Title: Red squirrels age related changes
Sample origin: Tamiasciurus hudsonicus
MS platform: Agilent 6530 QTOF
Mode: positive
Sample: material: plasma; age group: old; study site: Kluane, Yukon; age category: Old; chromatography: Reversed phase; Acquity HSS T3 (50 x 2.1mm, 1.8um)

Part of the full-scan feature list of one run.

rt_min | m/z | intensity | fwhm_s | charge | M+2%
0.51 | 110.009 | 5.8e4 | 3 | 1 | 13
0.51 | 151.035 | 2.6e4 | 3 | 1 | 16
0.53 | 147.113 | 4.2e4 | 2 | 1 | -
0.55 | 90.977 | 1.7e5 | 3 | 1 | -
0.55 | 430.914 | 1.1e5 | 3 | 1 | -
0.55 | 498.902 | 6.4e4 | 3 | 1 | -
0.55 | 702.864 | 6.2e4 | 2 | - | -
0.55 | 566.889 | 5.8e4 | 3 | 1 | 4
0.55 | 838.838 | 5.4e4 | 2 | 1 | -
0.55 | 770.852 | 5.4e4 | 2 | 1 | -
0.55 | 634.877 | 4.9e4 | 3 | 1 | -
0.55 | 906.826 | 3.5e4 | 2 | 1 | -
0.55 | 974.813 | 2.6e4 | 2 | - | -
0.56 | 226.952 | 4.6e5 | 3 | 1 | 1
0.56 | 158.964 | 1.3e5 | 3 | 1 | -
0.56 | 362.927 | 9.1e4 | 3 | 1 | -
0.56 | 242.925 | 5.3e4 | 3 | - | -
0.56 | 294.939 | 2.8e4 | 3 | 1 | -
0.57 | 420.885 | 2.2e4 | 2 | - | -
0.58 | 216.922 | 1.2e5 | 2 | 1 | 32
0.64 | 118.067 | 6.0e5 | 3 | 1 | -
0.64 | 151.123 | 1.6e5 | 2 | 1 | -
0.64 | 140.047 | 6.9e4 | 3 | 1 | -
0.64 | 198.063 | 2.8e4 | 2 | - | -
0.64 | 257.125 | 2.8e5 | 3 | - | -
0.64 | 61.024 | 2.6e5 | 3 | 1 | -
0.64 | 76.058 | 4.1e4 | 2 | 1 | -
0.64 | 121.051 | 2.5e4 | 3 | - | -
0.65 | 194.136 | 3.2e4 | 3 | - | -
0.66 | 160.039 | 4.9e4 | 2 | - | -
0.66 | 142.029 | 2.8e4 | 2 | - | -
0.73 | 162.109 | 3.6e4 | 6 | 1 | -
0.89 | 118.087 | 7.9e5 | 6 | 1 | 1
0.89 | 72.081 | 6.1e5 | 6 | 1 | -
0.93 | 130.050 | 9.1e4 | 4 | 1 | -
0.93 | 148.097 | 5.6e4 | 10 | 1 | -
0.93 | 152.039 | 3.9e4 | 3 | - | -
0.94 | 204.123 | 5.4e4 | 4 | 1 | -
0.94 | 139.051 | 2.2e4 | 4 | - | -
0.95 | 130.086 | 1.8e5 | 5 | 1 | -
0.97 | 142.087 | 9.5e4 | 4 | - | -
0.97 | 74.025 | 3.2e4 | 5 | - | -
0.99 | 160.097 | 5.5e4 | 5 | 1 | -
0.99 | 150.059 | 4.4e5 | 5 | 1 | 5
0.99 | 133.033 | 6.8e4 | 5 | 1 | -
0.99 | 104.054 | 3.8e4 | 6 | 1 | 6
0.99 | 318.121 | 2.2e4 | 12 | 1 | -
1.04 | 146.119 | 3.8e5 | 6 | 1 | -
1.10 | 137.047 | 5.9e5 | 11 | 1 | -
1.10 | 159.028 | 7.4e4 | 22 | - | -
1.10 | 123.056 | 3.0e4 | 6 | 1 | -
1.11 | 295.067 | 4.1e4 | 18 | 1 | -
1.22 | 130.053 | 6.9e4 | 6 | 1 | -
1.24 | 129.054 | 1.2e5 | 17 | - | -
1.29 | 153.041 | 7.6e4 | 7 | 1 | -
1.34 | 182.081 | 7.8e5 | 6 | 1 | 1
1.34 | 165.054 | 1.2e5 | 6 | 1 | 1
1.34 | 136.075 | 5.9e4 | 6 | - | -
1.42 | 276.102 | 5.1e4 | 16 | 1 | 7
1.54 | 132.102 | 3.0e6 | 15 | 1 | -
1.54 | 86.097 | 1.4e6 | 16 | 1 | -
1.54 | 154.084 | 2.3e4 | 12 | 1 | -
1.54 | 291.070 | 4.7e4 | 37 | - | -
1.58 | 176.128 | 8.4e4 | 9 | 1 | -
1.63 | 559.152 | 1.0e5 | 19 | 1 | 5
1.65 | 218.139 | 3.2e4 | 6 | 1 | -
1.72 | 131.076 | 1.3e5 | 6 | - | -
1.82 | 268.105 | 3.1e4 | 9 | - | -
1.84 | 153.065 | 5.4e4 | 12 | - | -
1.87 | 284.099 | 5.3e4 | 5 | 1 | 2
1.87 | 152.057 | 2.5e4 | 6 | - | -
1.88 | 137.046 | 1.1e6 | 7 | 1 | -
1.88 | 269.089 | 4.7e5 | 6 | 1 | 2
1.88 | 537.170 | 2.3e5 | 4 | 1 | 5
1.92 | 162.058 | 3.1e5 | 8 | 1 | 5
2.24 | 209.092 | 1.4e5 | 8 | 1 | 8
2.24 | 192.065 | 3.9e4 | 8 | 1 | 2
2.33 | 173.078 | 2.9e4 | 11 | - | -
2.44 | 145.105 | 2.5e4 | 5 | 1 | -
2.56 | 188.033 | 7.5e4 | 8 | 1 | -
2.57 | 166.052 | 5.2e6 | 8 | 1 | 1
2.57 | 120.048 | 1.1e6 | 8 | 1 | -
2.57 | 149.025 | 4.6e4 | 8 | 1 | -
2.57 | 131.015 | 3.1e4 | 8 | 1 | -
2.90 | 247.025 | 4.8e4 | 5 | 1 | 6
3.10 | 146.117 | 2.9e4 | 7 | 1 | -
3.38 | 220.118 | 7.8e4 | 8 | 1 | 2
3.38 | 242.100 | 4.1e4 | 7 | 1 | 2
3.61 | 169.047 | 4.3e4 | 7 | 1 | -
3.65 | 217.104 | 2.1e4 | 8 | - | -
3.69 | 205.098 | 1.8e6 | 7 | 1 | 58
3.69 | 188.071 | 8.2e5 | 7 | - | -
3.69 | 189.069 | 5.6e5 | 7 | 1 | 1
3.69 | 207.219 | 7.4e4 | 4 | - | -
3.69 | 411.182 | 5.2e4 | 6 | 1 | 34
3.69 | 409.188 | 4.5e4 | 6 | 1 | -
3.69 | 227.079 | 4.1e4 | 7 | 1 | 62
3.84 | 215.096 | 2.8e4 | 4 | 1 | -
3.89 | 157.083 | 2.7e4 | 5 | - | -
3.95 | 220.120 | 2.7e5 | 4 | 1 | 1
